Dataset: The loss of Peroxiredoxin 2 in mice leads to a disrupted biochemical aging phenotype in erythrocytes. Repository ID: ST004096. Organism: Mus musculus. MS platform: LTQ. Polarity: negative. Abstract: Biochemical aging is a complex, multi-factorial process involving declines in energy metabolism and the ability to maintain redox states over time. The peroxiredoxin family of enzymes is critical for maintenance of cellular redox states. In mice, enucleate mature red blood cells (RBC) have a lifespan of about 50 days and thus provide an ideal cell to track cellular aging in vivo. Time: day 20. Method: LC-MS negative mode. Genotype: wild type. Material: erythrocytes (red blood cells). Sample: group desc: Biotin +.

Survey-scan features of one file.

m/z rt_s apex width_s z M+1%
409.3 319 6.3e4 3 1 37
428.5 319 3.8e4 2 - -
384.5 319 3.7e4 3 - -
383.1 319 3.4e4 2 - -
175.1 319 2.8e4 23 - -
412.8 319 1.8e4 2 - -
311.2 319 2.8e5 2 1 20
372.7 319 7.5e4 2 1 22
324.4 319 5.3e4 1 - -
239.3 320 4.9e4 2 1 17
420.6 320 2.3e4 3 - -
254.4 320 1.5e7 1 1 15
253.5 320 4.2e6 2 - -
252.5 320 1.1e6 2 - -
509.3 320 6.2e5 1 1 25
508.3 320 4.2e5 1 - -
300.2 320 2.6e5 1 - -
507.4 320 1.8e5 1 - -
421.4 320 9.7e4 1 1 30
299.3 320 9.6e4 2 - -
321.5 320 3.2e4 4 - -
315.1 320 3.0e4 1 - -
249.4 320 2.9e4 2 - -
387.1 320 2.6e4 3 - -
314.2 320 2.4e4 2 - -
307.3 320 2.1e4 1 - -
819.2 320 2.0e4 3 - -
459.4 320 1.8e4 6 - -
363.3 320 1.7e4 4 - -
251.5 321 1.9e5 2 - -
482.2 321 8.8e4 2 - -
250.5 321 5.1e4 2 - -
298.2 321 3.6e4 3 - -
512.4 321 1.8e4 3 - -
600.1 321 1.7e4 1 - -
227.3 321 1.9e6 2 1 15
291.3 321 1.7e5 2 1 21
272.9 321 4.8e4 2 - -
481.4 321 2.7e4 1 - -
480.6 321 2.4e4 2 - -
352.3 321 2.1e4 4 - -
277.3 322 3.1e5 2 1 21
455.2 322 3.4e4 2 - -
516.9 322 2.1e4 2 - -
217.2 322 1.9e4 3 - -
301.3 322 2.7e5 2 - -
325.2 322 3.1e5 2 1 26
386.8 322 9.1e4 2 1 19
437.4 322 1.8e4 3 1 44
568.2 323 2.5e4 2 1 49
544.2 323 8.7e4 1 1 25
293.3 323 4.0e4 3 1 25
366.4 323 2.7e4 2 - -
453.3 323 1.8e4 3 - -
253.3 324 6.0e5 2 - -
429.4 324 4.3e4 6 1 43
489.3 324 3.1e4 1 - -
305.3 324 1.2e5 3 1 20
366.8 324 6.8e4 2 - -
270.5 324 6.6e4 1 - -
271.3 324 3.8e4 3 - -
373.0 324 2.0e4 6 - -
302.4 325 6.2e4 1 - -
398.6 325 2.4e4 4 - -
241.3 325 9.4e5 3 1 17
481.3 325 3.8e5 2 1 36
327.3 325 1.3e5 1 1 32
343.2 325 4.8e4 3 - -
513.3 325 2.5e4 2 - -
344.3 325 2.3e4 3 - -
348.6 325 4.2e4 2 - -
342.7 325 1.7e4 3 - -
303.3 326 1.5e6 1 1 22
279.3 326 9.2e5 1 1 21
339.3 326 1.6e5 2 1 32
349.2 326 6.5e4 2 1 19
400.8 326 5.9e4 2 - -
394.2 326 3.9e4 1 1 31
439.3 326 3.0e4 2 1 42
347.4 326 2.8e4 7 - -
808.4 326 1.2e5 8 1 66
367.2 326 2.4e4 2 - -
315.2 326 2.0e4 3 - -
441.4 326 1.9e4 2 - -
830.4 326 3.1e5 6 1 65
330.7 326 6.8e4 3 - -
717.6 326 2.6e4 14 - -
267.3 327 9.8e4 2 1 22
471.3 327 3.8e4 2 1 29
329.3 327 6.5e4 3 - -
404.4 327 3.2e4 16 - -
378.3 327 2.1e4 4 - -
559.5 328 4.3e4 7 - -
286.5 328 1.1e6 1 1 16
285.5 328 2.3e5 1 - -
489.3 328 2.1e5 1 1 33
305.3 328 1.2e5 1 1 18
221.3 328 8.3e4 1 1 15
284.4 328 6.0e4 2 - -
381.3 328 3.9e4 2 1 27
